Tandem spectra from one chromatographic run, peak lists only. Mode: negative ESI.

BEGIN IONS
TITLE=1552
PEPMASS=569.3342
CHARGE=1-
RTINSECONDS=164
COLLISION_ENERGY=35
100.9330 999
158.9746 980
115.9200 582
480.2982 182
526.3361 173
500.1596 114
171.1362 103
101.0421 100
202.0389 98
END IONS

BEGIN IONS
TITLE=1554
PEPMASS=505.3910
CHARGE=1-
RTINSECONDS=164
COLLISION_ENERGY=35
505.3909 999
96.9593 81
173.4098 29
173.4004 16
269.7123 5
END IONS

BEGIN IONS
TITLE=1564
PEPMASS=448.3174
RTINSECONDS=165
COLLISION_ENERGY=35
147.3104 999
173.4109 815
173.4013 794
147.3006 449
147.3199 430
147.2918 357
147.3297 357
147.3381 284
88.4776 232
171.4292 221
66.0795 219
77.7713 219
95.3751 218
147.2826 217
100.9011 213
97.1179 211
70.5078 204
174.3462 203
END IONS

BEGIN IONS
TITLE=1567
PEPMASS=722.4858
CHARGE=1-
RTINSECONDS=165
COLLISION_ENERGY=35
722.4855 999
96.9598 31
294.8911 29
522.5122 27
557.9991 27
156.0343 25
95.9717 24
END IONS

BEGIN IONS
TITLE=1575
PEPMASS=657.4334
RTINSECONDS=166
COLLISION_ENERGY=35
621.4576 999
657.4335 395
396.3214 394
378.3111 229
574.6545 136
482.4491 135
136.1414 128
296.1311 122
251.9111 122
106.8487 120
182.9180 112
END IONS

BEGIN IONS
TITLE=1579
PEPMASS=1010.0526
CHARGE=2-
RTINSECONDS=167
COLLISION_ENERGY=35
173.4039 999
663.3218 105
854.4955 88
1384.0280 74
1985.4441 70
308.4330 66
583.1254 63
206.0341 62
585.5552 62
252.1329 61
220.3410 58
217.2201 50
171.2005 50
171.0060 47
END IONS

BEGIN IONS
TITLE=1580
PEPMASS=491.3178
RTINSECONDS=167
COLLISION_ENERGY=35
491.3178 999
100.9329 356
158.9745 222
115.9199 146
96.9594 146
445.3511 123
331.2661 116
484.3976 33
142.0505 30
226.1825 29
200.0613 28
119.1562 28
103.9381 27
END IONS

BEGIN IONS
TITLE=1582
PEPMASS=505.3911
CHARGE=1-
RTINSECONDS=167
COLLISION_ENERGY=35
505.3909 999
96.9594 93
441.1943 15
164.9265 14
232.9229 11
431.3436 9
END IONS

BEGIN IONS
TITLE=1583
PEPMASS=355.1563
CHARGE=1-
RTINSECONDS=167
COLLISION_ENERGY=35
355.1565 999
116.9277 445
99.9250 140
100.9330 49
115.9200 48
84.9382 25
235.1509 19
154.9445 19
350.0141 18
190.0842 17
311.1672 17
193.0840 17
END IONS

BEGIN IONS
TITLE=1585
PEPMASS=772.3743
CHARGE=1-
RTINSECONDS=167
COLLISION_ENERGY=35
594.3811 999
462.2844 711
726.4771 653
158.9744 478
100.9332 283
382.9682 231
657.7423 213
203.8597 212
176.0743 180
115.9201 169
240.8252 166
136.9281 138
116.8458 124
113.1427 119
99.8624 117
END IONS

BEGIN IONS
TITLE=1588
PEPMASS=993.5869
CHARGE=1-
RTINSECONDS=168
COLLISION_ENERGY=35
395.2415 999
631.7006 237
527.5217 227
358.2196 223
821.1824 205
513.8992 203
352.7501 183
155.9683 180
126.9721 174
162.8768 172
113.0925 133
98.0932 130
117.9221 125
END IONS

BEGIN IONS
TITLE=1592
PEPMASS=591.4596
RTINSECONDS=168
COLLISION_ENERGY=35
591.4597 999
173.4049 596
523.3378 471
545.3799 102
523.2645 81
367.8719 72
505.0913 67
398.4984 65
207.5925 61
248.3937 61
372.5917 59
194.1496 54
180.1673 53
217.3891 53
216.8323 45
END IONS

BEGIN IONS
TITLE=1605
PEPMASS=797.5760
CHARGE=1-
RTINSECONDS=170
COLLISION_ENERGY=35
465.3020 999
609.3828 261
96.9593 90
628.3785 90
246.2884 82
184.9437 64
143.1134 61
103.0278 54
98.9287 49
116.0592 49
99.0771 49
99.1044 45
99.0372 44
END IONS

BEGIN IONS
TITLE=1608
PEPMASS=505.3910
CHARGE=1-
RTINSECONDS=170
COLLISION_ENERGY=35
505.3912 999
96.9594 118
225.1848 56
227.2007 54
478.8514 29
164.9263 27
444.0434 27
488.8395 26
214.9102 24
333.3233 23
END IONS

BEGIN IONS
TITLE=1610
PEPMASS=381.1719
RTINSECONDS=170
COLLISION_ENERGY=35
381.1722 999
116.9278 393
99.9252 153
244.8865 114
176.8996 104
100.9330 66
72.9714 59
261.2616 57
118.9849 56
101.9199 55
198.0942 53
342.8244 53
368.3700 51
END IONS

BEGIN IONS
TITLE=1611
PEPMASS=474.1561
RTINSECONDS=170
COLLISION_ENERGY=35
474.1567 999
367.9295 140
405.6801 139
82.9150 135
148.0790 133
END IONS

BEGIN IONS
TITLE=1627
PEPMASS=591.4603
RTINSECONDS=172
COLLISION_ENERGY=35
523.3382 999
591.4592 961
455.3516 885
149.0600 835
113.0238 491
415.3568 304
311.2207 262
85.0290 253
400.3341 221
365.0331 215
87.0080 203
177.8148 197
553.8972 192
431.1647 178
524.7061 175
334.7194 174
74.0164 171
321.1141 170
END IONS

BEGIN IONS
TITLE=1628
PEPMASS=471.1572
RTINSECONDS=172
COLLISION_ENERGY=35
471.1577 999
139.0062 854
425.3052 420
96.9598 269
217.8680 231
390.0011 206
200.8151 191
363.9461 190
370.4091 184
366.9088 182
292.7999 176
76.0142 145
END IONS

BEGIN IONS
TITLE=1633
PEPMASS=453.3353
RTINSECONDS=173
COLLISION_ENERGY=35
453.3359 999
112.9850 465
391.3931 281
248.9593 178
435.3825 174
248.8985 122
180.9115 98
316.8859 55
180.9725 52
421.2944 39
407.3512 27
338.7067 26
396.1422 25
415.2927 22
347.2814 21
273.8933 20
END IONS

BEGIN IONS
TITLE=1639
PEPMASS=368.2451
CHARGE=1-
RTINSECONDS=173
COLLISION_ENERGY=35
324.0916 999
224.0760 608
296.0966 578
199.0444 344
268.0653 172
183.0499 159
156.9976 122
264.0348 112
251.9983 102
266.0133 93
179.0186 85
226.0186 65
342.8151 57
244.8141 55
344.7992 54
126.0800 52
114.9514 51
232.1628 48
END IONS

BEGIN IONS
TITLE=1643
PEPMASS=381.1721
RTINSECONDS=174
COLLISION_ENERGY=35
381.1720 999
116.9277 465
99.9251 131
100.9329 63
115.9199 60
176.8998 42
84.9381 38
337.1830 37
244.8864 29
335.3041 27
104.8878 25
363.1592 19
184.1576 17
106.1129 17
273.8340 17
71.9354 15
END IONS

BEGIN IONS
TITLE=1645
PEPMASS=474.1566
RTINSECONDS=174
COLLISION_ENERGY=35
474.1563 999
420.7472 170
334.8493 162
184.8385 158
238.1926 151
292.8745 150
106.8885 130
END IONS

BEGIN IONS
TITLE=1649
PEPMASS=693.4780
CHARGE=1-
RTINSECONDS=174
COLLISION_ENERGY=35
648.4750 999
405.3292 207
423.3393 185
404.3246 96
422.3347 93
130.0864 74
453.3504 68
452.3466 62
648.5357 51
168.1133 47
630.3112 38
432.3732 36
509.3274 36
664.2490 34
89.9268 34
338.9951 33
82.0040 33
662.4500 32
END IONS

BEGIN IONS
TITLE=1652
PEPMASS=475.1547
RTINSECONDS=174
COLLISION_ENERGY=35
475.1549 999
165.0545 737
393.8363 267
135.8600 252
170.8203 240
141.9314 238
74.0348 235
110.1338 213
END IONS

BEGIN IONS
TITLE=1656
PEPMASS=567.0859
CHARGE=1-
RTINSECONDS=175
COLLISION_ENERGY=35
299.0250 999
282.9954 174
320.7645 132
145.8947 129
80.8814 124
216.2101 124
534.8821 122
357.9382 121
365.6945 119
172.0606 109
271.0589 105
109.8798 105
104.8867 102
END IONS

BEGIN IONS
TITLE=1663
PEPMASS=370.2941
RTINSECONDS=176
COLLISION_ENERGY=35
112.9850 999
289.9938 856
316.6572 828
316.7408 774
349.9126 760
70.9925 759
80.0689 681
END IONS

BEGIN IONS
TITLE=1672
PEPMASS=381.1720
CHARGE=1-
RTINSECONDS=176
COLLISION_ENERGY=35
381.1720 999
116.9277 438
99.9250 92
176.8997 59
115.9200 56
100.9330 56
244.8856 55
84.9381 35
337.1830 33
260.8723 31
372.1877 28
112.0334 27
268.0852 26
242.7375 26
198.9629 24
END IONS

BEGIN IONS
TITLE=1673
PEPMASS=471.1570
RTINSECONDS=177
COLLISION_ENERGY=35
471.1573 999
139.0063 648
286.0763 332
203.7598 268
END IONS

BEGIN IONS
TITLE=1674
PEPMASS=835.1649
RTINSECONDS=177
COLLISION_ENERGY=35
676.1597 999
368.9055 880
272.2916 877
217.0796 875
256.0005 822
189.8418 810
165.0395 746
130.9481 664
109.0333 653
104.8905 522
103.0090 517
93.0685 467
END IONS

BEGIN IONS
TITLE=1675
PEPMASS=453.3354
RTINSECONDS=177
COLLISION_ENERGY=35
112.9850 999
453.3359 887
391.3929 251
248.9592 245
248.8985 219
435.3829 169
316.8860 157
180.9118 143
180.9729 139
255.7868 61
321.3104 59
289.8921 58
244.8729 58
84.9144 57
104.8898 54
426.0151 54
200.7636 51
81.9441 50
END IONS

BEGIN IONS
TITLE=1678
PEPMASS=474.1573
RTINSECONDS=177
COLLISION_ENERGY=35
474.1573 999
155.0193 172
321.7008 170
231.1886 169
128.8826 163
239.7542 162
236.2716 158
397.8158 155
END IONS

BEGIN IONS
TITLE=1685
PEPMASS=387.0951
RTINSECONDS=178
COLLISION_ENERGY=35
341.1960 999
165.0402 644
149.0087 553
271.1175 369
232.2130 350
122.1393 340
318.8304 336
71.8931 330
275.8043 330
63.9084 318
376.0966 304
END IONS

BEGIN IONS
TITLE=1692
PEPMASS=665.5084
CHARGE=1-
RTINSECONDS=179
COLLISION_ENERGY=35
665.5087 999
467.3480 109
409.3413 97
449.3381 88
537.3894 85
533.4681 79
597.4525 63
82.0272 55
80.9006 54
133.8239 49
191.8726 46
101.1027 45
END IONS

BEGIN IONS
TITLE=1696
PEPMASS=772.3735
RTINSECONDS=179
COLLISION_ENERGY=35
594.3823 999
158.9745 663
726.4766 529
100.9329 511
462.2852 497
115.9202 233
419.8630 227
548.2927 226
264.9157 216
231.8629 214
315.8255 179
187.8640 175
193.7811 159
139.8875 146
129.0858 146
104.9046 136
113.0382 135
111.9002 128
END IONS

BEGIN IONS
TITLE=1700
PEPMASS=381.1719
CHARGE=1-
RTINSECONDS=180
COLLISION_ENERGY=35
381.1721 999
116.9279 395
244.8867 337
176.8995 225
99.9252 142
195.0032 136
260.8721 136
79.9121 100
115.9508 98
END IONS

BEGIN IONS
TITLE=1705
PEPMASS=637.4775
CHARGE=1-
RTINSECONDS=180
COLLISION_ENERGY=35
637.4778 999
577.4580 171
211.1444 135
112.9851 129
109.9239 111
263.1988 98
357.7078 93
565.8603 92
307.8987 90
253.7506 89
302.1871 89
103.9392 88
99.9388 83
END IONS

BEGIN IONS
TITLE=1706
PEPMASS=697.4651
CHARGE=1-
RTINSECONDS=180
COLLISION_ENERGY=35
697.4667 999
661.4888 900
404.3257 518
422.3381 322
621.9890 243
584.8071 243
323.9117 213
374.4152 211
100.9330 205
425.2700 191
90.0524 179
155.0005 174
END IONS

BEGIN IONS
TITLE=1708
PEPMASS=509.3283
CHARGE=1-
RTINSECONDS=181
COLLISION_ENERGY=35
509.3284 999
79.9567 136
243.0311 73
179.9436 39
163.0751 37
255.7493 36
169.0749 33
276.1528 33
502.4535 31
268.0432 31
75.9006 31
136.0664 29
225.0729 29
104.8533 26
END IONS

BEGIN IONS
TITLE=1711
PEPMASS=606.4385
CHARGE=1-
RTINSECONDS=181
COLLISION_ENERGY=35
606.4388 999
350.2355 142
100.9331 55
158.9747 36
357.7333 32
167.0475 28
190.2214 27
110.8944 27
212.2476 27
186.9987 25
430.0276 24
248.2003 24
END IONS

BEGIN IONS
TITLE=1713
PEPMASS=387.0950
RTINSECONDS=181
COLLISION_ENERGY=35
149.0087 999
165.0401 679
341.1956 656
218.0979 577
96.0836 575
298.8805 567
108.0766 550
147.1641 527
END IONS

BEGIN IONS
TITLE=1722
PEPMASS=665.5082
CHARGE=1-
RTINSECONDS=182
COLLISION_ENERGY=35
665.5098 999
597.3931 193
409.3419 156
467.3446 102
END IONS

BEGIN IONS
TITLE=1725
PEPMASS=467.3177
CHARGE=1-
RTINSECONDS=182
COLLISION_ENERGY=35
467.3181 999
421.2928 650
408.4846 385
379.9470 338
188.9118 280
73.9934 254
93.1242 246
END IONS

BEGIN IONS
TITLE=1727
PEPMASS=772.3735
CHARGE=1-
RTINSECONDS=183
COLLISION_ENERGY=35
158.9746 999
100.9329 724
462.2840 666
594.3821 492
726.4782 295
115.9200 271
475.6881 236
543.4636 231
320.3108 220
517.5355 207
131.8432 173
135.8871 158
126.9470 148
107.1136 123
102.9618 118
END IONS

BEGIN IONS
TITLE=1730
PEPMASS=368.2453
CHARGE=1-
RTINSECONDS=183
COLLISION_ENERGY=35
324.0914 999
224.0759 788
296.0971 593
199.0442 346
183.0497 223
268.0656 198
254.0496 125
264.0345 114
156.9978 114
114.9510 113
226.0184 112
315.6876 105
116.0440 92
133.8613 79
END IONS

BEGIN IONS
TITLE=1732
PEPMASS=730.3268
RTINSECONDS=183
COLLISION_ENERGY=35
684.4360 999
552.3378 663
462.2882 625
100.9337 570
115.9205 392
594.3846 363
158.9756 323
160.1715 202
486.3361 197
192.8448 180
303.0850 179
436.2705 173
147.9327 173
196.1525 168
END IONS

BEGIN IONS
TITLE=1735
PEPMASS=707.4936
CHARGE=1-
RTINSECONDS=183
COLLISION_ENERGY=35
661.4930 999
422.3398 243
404.3289 219
436.3550 203
418.3456 142
452.3507 134
466.3660 102
503.9176 62
320.1526 61
439.0735 61
318.6911 61
644.5469 57
450.2425 56
126.0283 54
319.8528 53
156.0301 51
108.9271 49
END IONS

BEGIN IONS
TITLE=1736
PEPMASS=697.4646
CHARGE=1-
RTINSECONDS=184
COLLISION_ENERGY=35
661.4872 999
697.4646 770
422.3365 227
418.3427 195
404.3239 176
612.3911 173
695.7367 155
607.9336 145
352.9619 134
104.8704 129
161.1363 125
104.8620 123
END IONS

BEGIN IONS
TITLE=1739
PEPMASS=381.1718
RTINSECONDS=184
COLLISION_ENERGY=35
176.8996 999
244.8867 812
133.8485 619
243.0404 592
122.8547 590
192.0055 581
107.1101 547
271.7262 541
353.8315 539
182.8515 533
158.8570 506
END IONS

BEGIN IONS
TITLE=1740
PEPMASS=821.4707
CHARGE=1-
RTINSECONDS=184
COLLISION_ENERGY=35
158.9744 999
100.9328 495
115.9200 434
481.9065 371
728.2012 356
480.2382 348
778.9758 303
290.1805 289
191.8337 226
137.8175 220
104.8672 217
131.8729 202
101.9020 145
END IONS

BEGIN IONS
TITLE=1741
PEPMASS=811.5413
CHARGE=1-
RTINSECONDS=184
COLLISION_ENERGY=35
623.3994 999
467.5512 819
289.2835 743
487.6873 710
255.8224 693
241.0669 687
363.7814 666
487.2655 658
335.6984 634
162.1162 534
142.9288 521
145.0570 506
142.0148 471
147.0134 457
112.9840 401
94.8912 378
97.1095 365
END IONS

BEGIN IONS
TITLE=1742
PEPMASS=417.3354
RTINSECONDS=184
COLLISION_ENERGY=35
417.3348 999
81.0946 221
299.2008 203
84.0085 197
314.7009 192
236.0929 192
291.7469 187
311.8582 177
END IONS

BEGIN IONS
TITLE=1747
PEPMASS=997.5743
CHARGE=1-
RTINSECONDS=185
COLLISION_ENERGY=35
961.5960 999
917.5724 434
801.9435 96
330.8273 92
414.0956 89
529.7039 89
369.2022 89
427.9086 87
550.8704 83
120.1048 72
98.0857 47
END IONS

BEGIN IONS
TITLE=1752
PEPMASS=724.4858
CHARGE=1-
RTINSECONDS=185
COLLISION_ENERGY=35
100.9336 999
474.1884 641
333.1014 611
102.9943 579
98.9965 571
END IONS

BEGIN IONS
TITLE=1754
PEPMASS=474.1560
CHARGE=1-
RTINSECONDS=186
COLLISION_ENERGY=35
474.1558 999
289.3485 220
248.7494 218
366.9466 213
359.3051 212
352.0027 211
END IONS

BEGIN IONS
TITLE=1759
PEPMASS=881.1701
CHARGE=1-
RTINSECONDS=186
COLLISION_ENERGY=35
338.7256 999
598.8061 943
223.0267 908
274.9894 898
427.7679 816
644.3316 803
299.0248 789
339.7969 769
321.7228 741
267.0746 739
271.7810 712
165.0413 648
157.0069 611
131.8976 562
136.0336 554
93.0494 473
END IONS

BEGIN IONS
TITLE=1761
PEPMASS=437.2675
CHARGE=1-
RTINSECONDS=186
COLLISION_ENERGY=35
437.2679 999
188.0468 244
215.0704 52
422.2456 40
217.2215 37
125.0383 34
102.9663 34
120.1017 34
292.6842 33
213.7926 31
112.8868 29
117.9228 29
91.9078 27
END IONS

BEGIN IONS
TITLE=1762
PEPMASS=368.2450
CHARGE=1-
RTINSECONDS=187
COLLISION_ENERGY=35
324.0915 999
296.0970 506
224.0758 424
199.0445 295
181.0340 159
183.0498 155
156.9978 138
268.0660 100
179.0187 78
181.0607 72
63.0058 69
112.0159 65
END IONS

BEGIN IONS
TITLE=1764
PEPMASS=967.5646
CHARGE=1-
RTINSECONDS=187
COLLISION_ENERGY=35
655.4185 999
494.2010 513
473.5067 494
452.0700 457
165.0389 452
287.1420 416
119.9664 281
END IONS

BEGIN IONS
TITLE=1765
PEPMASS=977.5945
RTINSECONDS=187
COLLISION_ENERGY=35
655.4194 999
815.5506 124
452.2668 123
277.1790 116
569.5471 111
313.7444 94
206.0218 89
169.1787 87
211.0187 85
109.1161 75
113.9857 70
106.9119 64
102.8872 60
END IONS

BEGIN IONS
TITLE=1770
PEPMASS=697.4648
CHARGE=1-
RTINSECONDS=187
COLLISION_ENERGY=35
661.4880 999
697.4636 711
436.3520 458
418.3407 312
130.0864 145
651.4955 133
104.8583 117
411.2600 107
466.3583 94
207.9110 80
646.1940 75
220.9102 73
457.2655 71
267.1000 70
362.8221 69
335.2660 68
643.4363 67
639.3010 66
END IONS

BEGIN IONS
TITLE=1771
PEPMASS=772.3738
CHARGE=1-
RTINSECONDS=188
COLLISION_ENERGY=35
508.2794 999
594.3806 616
462.2844 481
158.9742 475
100.9328 473
115.9201 376
726.4778 350
314.9419 210
729.1663 210
567.1557 209
687.5056 204
414.4263 193
159.1194 178
181.9396 174
127.9985 125
115.1477 116
END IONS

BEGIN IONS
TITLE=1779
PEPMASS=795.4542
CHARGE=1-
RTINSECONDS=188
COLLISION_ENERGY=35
158.9744 999
100.9329 535
115.9199 478
281.7558 104
224.7529 91
723.1149 90
228.2289 83
319.0067 83
131.8352 66
120.0929 63
115.1149 57
106.9483 54
99.1313 46
END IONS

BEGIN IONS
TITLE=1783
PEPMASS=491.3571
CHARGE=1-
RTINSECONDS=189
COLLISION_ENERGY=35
96.9594 999
297.7152 135
89.0238 129
123.9377 128
144.8887 126
369.0302 122
472.4415 115
118.8425 114
101.0390 111
158.9744 110
206.9923 107
166.0591 107
END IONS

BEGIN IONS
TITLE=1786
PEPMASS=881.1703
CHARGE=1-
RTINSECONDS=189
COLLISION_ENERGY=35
262.0148 999
478.7242 981
487.7384 958
532.5629 945
178.9724 904
259.8161 902
128.0824 702
132.9045 693
113.0731 579
115.8614 562
119.9153 556
98.9208 527
94.0188 482
END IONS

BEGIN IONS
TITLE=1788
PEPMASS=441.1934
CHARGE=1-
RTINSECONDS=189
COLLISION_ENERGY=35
441.1930 999
304.9135 186
270.9604 130
69.9989 124
138.1546 108
END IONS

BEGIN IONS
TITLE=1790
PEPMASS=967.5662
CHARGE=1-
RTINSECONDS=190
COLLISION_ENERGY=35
655.4166 999
665.1237 480
352.9122 478
525.1371 460
463.9994 452
640.7947 450
548.2834 443
717.9955 440
446.3302 438
183.7904 425
172.0089 415
198.2440 379
133.9732 378
201.7872 368
END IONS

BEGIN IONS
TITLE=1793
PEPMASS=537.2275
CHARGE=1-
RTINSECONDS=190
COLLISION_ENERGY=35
441.1927 999
112.9851 625
173.1776 430
459.3248 418
501.8956 373
240.2850 352
324.3473 340
330.1926 324
505.4041 318
260.8693 313
166.0609 313
197.9633 303
END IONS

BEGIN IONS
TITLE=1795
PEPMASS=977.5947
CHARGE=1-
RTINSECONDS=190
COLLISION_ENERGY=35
655.4188 999
943.1000 180
269.0258 155
165.9885 130
227.8833 129
164.0481 122
166.0118 120
END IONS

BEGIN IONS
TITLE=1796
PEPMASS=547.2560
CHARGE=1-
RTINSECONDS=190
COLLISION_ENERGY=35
441.1933 999
459.2042 57
503.4426 20
END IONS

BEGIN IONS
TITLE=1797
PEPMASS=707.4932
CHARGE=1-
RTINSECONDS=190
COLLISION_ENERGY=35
661.4932 999
418.3449 229
436.3561 221
466.3661 119
432.3602 117
186.1255 84
450.3693 75
411.2623 51
168.1143 47
483.2122 46
130.0872 40
84.0236 39
160.2083 37
352.7369 37
313.2198 36
142.9309 35
105.1344 33
END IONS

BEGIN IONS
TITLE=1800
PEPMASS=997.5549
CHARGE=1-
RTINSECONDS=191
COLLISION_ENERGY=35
961.5778 999
997.5509 104
794.4810 71
306.9955 58
372.0472 58
179.8989 57
136.9205 46
144.8590 45
106.9816 39
END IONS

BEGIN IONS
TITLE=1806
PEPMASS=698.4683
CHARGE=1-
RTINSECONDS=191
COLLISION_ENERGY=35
698.4729 999
662.4966 846
635.4717 176
493.6574 175
85.0215 161
396.1847 150
202.9496 144
178.1114 144
END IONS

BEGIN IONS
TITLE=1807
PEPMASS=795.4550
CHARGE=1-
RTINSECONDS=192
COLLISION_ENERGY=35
158.9746 999
100.9330 910
115.9199 622
101.9330 335
398.7568 257
505.1530 228
504.7523 203
159.9741 197
274.8878 194
342.9396 182
312.3174 178
141.1131 174
247.7679 174
215.2313 169
168.8016 169
208.1227 167
100.8646 124
102.1132 110
END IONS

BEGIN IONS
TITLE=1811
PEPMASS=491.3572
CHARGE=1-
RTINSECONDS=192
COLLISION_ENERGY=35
96.9594 999
75.9650 200
430.5079 194
99.9250 192
277.2705 172
108.0265 152
END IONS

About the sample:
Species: Homo sapiens
Acquired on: Obitrap ID-X Tribrid
Study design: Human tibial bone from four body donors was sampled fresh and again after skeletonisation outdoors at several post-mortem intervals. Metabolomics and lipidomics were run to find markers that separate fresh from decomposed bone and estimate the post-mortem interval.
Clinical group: deceased body donor
Method: HILIC, negative ESI, metabolomics
Material: tibial bone
Decomposition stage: Skeletonised
Time: 219 days post-mortem
Data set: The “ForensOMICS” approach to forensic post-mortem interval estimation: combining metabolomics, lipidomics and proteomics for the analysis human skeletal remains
